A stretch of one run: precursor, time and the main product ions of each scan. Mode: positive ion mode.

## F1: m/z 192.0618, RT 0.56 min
82.014/46
86.993/35
100.024/143
105.003/52
110.009/148
118.035/39
128.019/1000
146.030/151
151.035/49

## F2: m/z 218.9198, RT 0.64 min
80.948/181
82.026/50
82.945/1000
90.977/237
136.883/28
147.014/18
154.894/19
159.014/21
172.905/12
172.943/20
174.128/12
177.869/19
190.953/18
202.123/14

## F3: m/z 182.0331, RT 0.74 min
80.948/11
99.980/111
117.991/1000
136.001/897
141.006/123
159.017/124
164.070/15

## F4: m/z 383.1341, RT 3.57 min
128.071/489
189.091/397
213.092/418
215.107/414
227.107/472
231.102/452
255.102/413
259.095/425
273.113/660
301.108/756
319.120/734
337.132/461
347.114/854
365.126/1000

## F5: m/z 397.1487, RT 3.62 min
159.080/434
173.097/456
213.092/477
215.107/445
227.107/509
241.123/497
269.118/480
287.128/527
297.112/495
315.124/1000
333.098/433
333.135/733
361.130/824
379.147/969

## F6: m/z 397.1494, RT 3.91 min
157.101/495
185.096/481
199.111/527
215.107/516
227.106/580
269.117/633
273.113/658
287.128/767
315.123/1000
333.135/839
343.119/619
351.147/512
361.130/808
379.144/996

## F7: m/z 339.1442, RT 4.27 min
87.044/474
145.101/462
159.081/423
173.096/569
187.112/522
201.091/466
215.107/674
229.122/615
257.117/635
261.114/458
275.129/941
293.141/475
303.124/787
321.138/1000

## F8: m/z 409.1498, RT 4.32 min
109.065/505
215.107/520
229.122/478
241.123/510
257.116/489
285.113/496
299.129/668
327.123/808
331.120/466
345.135/961
363.147/534
373.130/663
391.140/1000
409.153/837

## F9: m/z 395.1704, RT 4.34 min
227.107/599
229.122/599
239.107/591
257.117/581
271.097/606
285.113/671
313.107/623
313.144/831
331.119/1000
331.155/736
349.130/696
359.152/870
377.126/930
377.165/953

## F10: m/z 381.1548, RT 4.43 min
157.101/543
164.071/885
173.096/442
211.112/452
215.106/538
229.122/635
257.117/581
271.134/589
299.129/780
317.140/811
335.151/494
345.135/732
363.147/936
381.160/1000

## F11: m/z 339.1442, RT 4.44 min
145.101/535
157.101/521
173.096/590
187.112/560
215.107/731
229.122/728
233.116/545
257.118/628
275.129/1000
293.141/526
303.124/729
303.160/582
321.105/743
321.138/780

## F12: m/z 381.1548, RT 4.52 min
157.102/444
173.096/429
175.076/423
187.112/429
215.107/521
229.122/571
257.117/535
271.133/675
299.128/732
317.140/860
335.151/528
345.135/724
363.148/1000
381.160/951

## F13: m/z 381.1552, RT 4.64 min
157.101/577
215.107/576
229.122/609
243.139/543
257.117/657
271.133/770
275.129/480
299.128/935
303.124/481
317.139/1000
335.151/569
345.134/940
363.145/998
381.158/976

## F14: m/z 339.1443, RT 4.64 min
145.101/470
173.096/595
187.112/604
215.107/619
229.122/712
233.117/501
247.133/485
257.118/701
261.110/483
275.128/1000
293.140/568
303.123/715
321.136/985
339.147/784

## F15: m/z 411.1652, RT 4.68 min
145.101/584
189.091/589
213.128/578
255.138/586
269.118/639
283.133/614
287.128/669
301.144/621
315.124/642
329.139/1000
347.152/865
375.144/977
393.157/954
411.162/860

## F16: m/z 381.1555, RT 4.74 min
171.117/493
173.096/563
211.112/501
215.107/535
229.123/620
257.117/654
271.133/713
299.128/743
317.138/902
335.150/587
345.134/676
349.140/892
363.146/873
381.158/1000

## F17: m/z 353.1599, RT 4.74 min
145.101/438
157.102/440
173.096/512
201.091/457
215.107/535
229.122/634
243.138/538
261.113/451
271.133/738
289.108/586
289.144/887
317.139/813
335.113/528
335.152/1000

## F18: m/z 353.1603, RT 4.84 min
171.117/476
173.096/616
187.112/487
201.091/488
215.107/469
229.122/730
243.138/574
271.133/746
275.129/475
289.144/1000
299.128/530
317.139/821
335.151/819
353.164/738

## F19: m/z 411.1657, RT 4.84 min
171.117/596
199.112/598
227.107/611
241.122/661
269.118/706
283.133/603
287.128/637
301.144/693
329.139/962
333.135/585
347.150/1000
375.143/898
393.155/993
411.162/764

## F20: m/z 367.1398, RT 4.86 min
173.096/547
215.107/607
229.123/662
243.102/560
257.118/721
275.128/581
285.113/576
285.149/684
303.123/1000
303.160/734
331.118/582
331.155/797
349.129/869
349.168/601

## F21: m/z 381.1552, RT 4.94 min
211.112/547
215.107/532
229.122/652
243.102/490
257.117/709
271.134/686
289.144/535
299.128/767
317.139/989
335.150/574
345.134/810
349.138/495
363.146/1000
381.158/780

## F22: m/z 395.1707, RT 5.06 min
157.101/535
173.096/490
243.138/542
257.117/490
271.133/621
285.149/715
299.128/539
313.144/892
317.139/504
331.119/521
331.155/906
359.150/870
377.162/1000
395.174/708

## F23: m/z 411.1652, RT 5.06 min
109.065/547
173.096/426
185.096/434
187.112/442
227.108/488
241.123/475
283.133/461
287.129/490
301.144/588
329.139/735
347.150/664
375.142/591
393.156/844
411.169/1000

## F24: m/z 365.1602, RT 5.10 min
119.086/420
157.101/433
171.117/499
213.128/435
241.122/516
255.138/553
273.149/444
283.133/566
287.129/431
301.144/898
319.155/531
329.139/660
347.151/873
365.163/1000

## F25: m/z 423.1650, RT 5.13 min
95.049/586
109.065/620
119.086/593
157.101/584
175.076/758
271.133/542
299.128/577
313.144/759
341.139/750
359.150/965
377.160/628
387.140/716
405.153/906
423.160/1000

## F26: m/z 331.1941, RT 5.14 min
81.070/182
93.070/154
95.049/131
95.086/159
107.086/163
109.065/127
121.065/147
135.081/172
173.133/154
225.129/134
285.150/157
313.117/169
313.152/144
331.198/1000

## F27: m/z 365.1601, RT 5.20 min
152.071/625
157.101/494
171.117/502
173.096/493
199.112/515
213.127/495
241.122/596
255.138/583
283.133/564
301.144/909
319.155/640
329.139/797
347.151/1000
365.163/984

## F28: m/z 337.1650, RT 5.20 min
157.101/581
171.117/552
187.112/505
213.127/500
217.122/718
231.138/578
255.139/516
259.133/591
273.113/577
273.149/1000
301.144/845
319.118/650
319.156/910
337.167/890

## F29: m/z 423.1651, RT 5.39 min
95.049/576
107.086/580
109.065/569
123.081/679
135.080/592
173.096/620
211.112/566
271.133/555
313.144/676
341.139/716
359.150/881
387.141/720
405.150/800
423.159/1000

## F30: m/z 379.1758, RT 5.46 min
157.101/456
171.117/506
227.108/479
241.123/477
269.154/529
273.149/461
287.129/462
297.149/690
315.123/512
315.160/835
343.155/794
361.128/511
361.166/1000
379.179/899

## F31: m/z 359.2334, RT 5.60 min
105.070/167
107.086/285
122.096/232
133.101/326
135.081/256
146.096/168
149.096/400
160.112/157
161.096/354
164.107/267
176.107/194
205.134/1000
256.227/340
359.236/917

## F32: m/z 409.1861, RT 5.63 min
95.049/634
109.065/744
119.086/635
123.081/639
171.117/660
173.096/660
183.117/673
285.149/802
327.160/1000
345.133/721
345.171/887
373.166/942
391.177/906
409.182/645

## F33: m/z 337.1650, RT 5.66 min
145.101/448
157.101/426
171.117/462
173.096/442
185.133/426
213.128/401
231.138/439
259.133/417
273.113/417
273.149/812
291.160/509
301.144/687
319.155/1000
337.167/829

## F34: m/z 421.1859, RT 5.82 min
93.070/409
95.049/399
107.086/401
109.065/364
135.081/355
145.101/351
157.101/361
269.154/354
297.149/379
339.160/538
357.170/565
385.163/485
403.177/777
421.191/1000

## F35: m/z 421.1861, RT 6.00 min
95.049/396
107.086/431
109.065/393
119.086/430
145.101/372
157.101/421
161.096/361
171.117/367
297.149/402
339.159/416
357.169/487
385.163/471
403.177/494
421.189/1000

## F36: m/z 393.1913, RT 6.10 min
145.101/604
157.101/588
161.096/623
173.096/603
227.108/603
241.122/623
255.139/769
311.165/664
329.140/759
329.176/816
357.171/869
375.144/710
375.182/815
393.194/1000

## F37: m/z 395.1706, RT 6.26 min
107.085/583
119.086/579
145.101/592
173.096/537
187.112/543
229.123/555
271.133/651
285.149/708
313.144/702
317.139/604
331.154/908
359.149/834
377.157/902
395.167/1000

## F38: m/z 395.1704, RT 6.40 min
93.070/785
107.086/709
121.101/732
135.081/628
145.101/673
157.101/768
159.117/677
271.133/796
285.149/742
313.143/660
331.154/1000
359.149/711
359.186/641
377.156/993

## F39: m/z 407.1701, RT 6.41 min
93.070/471
107.086/587
109.065/527
119.086/639
145.101/532
173.096/500
283.134/448
343.154/501
343.191/500
361.165/456
371.187/510
389.154/666
389.203/521
407.165/1000

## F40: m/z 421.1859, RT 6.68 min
93.070/394
105.070/369
107.086/539
109.065/374
119.086/428
133.101/357
143.086/369
145.101/349
157.101/469
161.096/409
171.117/348
357.169/402
403.170/481
421.184/1000

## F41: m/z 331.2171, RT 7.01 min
95.086/37
157.101/45
171.117/33
183.117/37
197.133/34
212.201/59
225.128/37
267.138/35
285.149/52
285.185/46
301.171/39
313.144/45
313.180/56
331.217/1000

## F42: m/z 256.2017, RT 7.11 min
99.080/70
158.129/1000
158.190/19
256.205/500

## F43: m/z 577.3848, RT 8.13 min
93.070/38
95.049/39
105.070/31
107.086/33
119.086/32
121.101/38
170.154/96
177.091/34
437.301/82
447.293/30
505.301/36
541.367/50
559.374/268
577.389/1000

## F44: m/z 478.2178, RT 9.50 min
83.086/12
95.085/13
112.112/1000
238.216/30
332.295/13
350.306/161
478.217/102

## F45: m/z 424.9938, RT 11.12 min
81.070/131
85.065/80
95.086/134
105.070/85
107.086/106
109.101/108
121.101/95
123.080/76
123.117/76
133.101/114
151.075/111
231.139/127
247.149/77
424.995/1000

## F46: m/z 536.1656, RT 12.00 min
91.057/103
149.045/150
167.056/288
221.085/27
223.064/40
225.043/44
239.095/78
281.051/121
283.031/78
299.062/1000
344.977/122
359.029/73
415.037/83
503.108/20

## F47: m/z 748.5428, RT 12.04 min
76.057/19
85.076/38
85.101/117
104.107/28
146.140/28
327.078/612
347.168/28
453.218/300
579.359/333
705.501/1000
715.903/26

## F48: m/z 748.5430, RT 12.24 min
75.095/25
85.076/37
85.101/125
117.125/27
188.070/29
327.078/717
453.221/251
579.359/380
598.498/31
705.502/1000

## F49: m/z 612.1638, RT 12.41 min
91.057/96
223.064/357
225.043/272
227.022/53
268.979/27
281.051/112
283.031/62
285.009/139
297.082/86
299.062/1000
303.020/27
355.070/446
355.115/24
373.078/58

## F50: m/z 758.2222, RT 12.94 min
91.058/319
149.045/199
167.056/360
184.074/82
221.085/72
225.044/189
239.096/207
281.052/105
285.009/95
299.062/1000
344.977/119
355.071/103
359.029/354
429.088/79

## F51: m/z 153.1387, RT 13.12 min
79.997/86
88.004/73
89.002/970
98.007/198
100.014/148
101.011/317
111.020/54
111.968/62
112.018/834
117.960/469
118.967/52
135.970/235
140.976/135
153.139/1000

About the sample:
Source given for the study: environmental samples
MS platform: Q Exactive
Material: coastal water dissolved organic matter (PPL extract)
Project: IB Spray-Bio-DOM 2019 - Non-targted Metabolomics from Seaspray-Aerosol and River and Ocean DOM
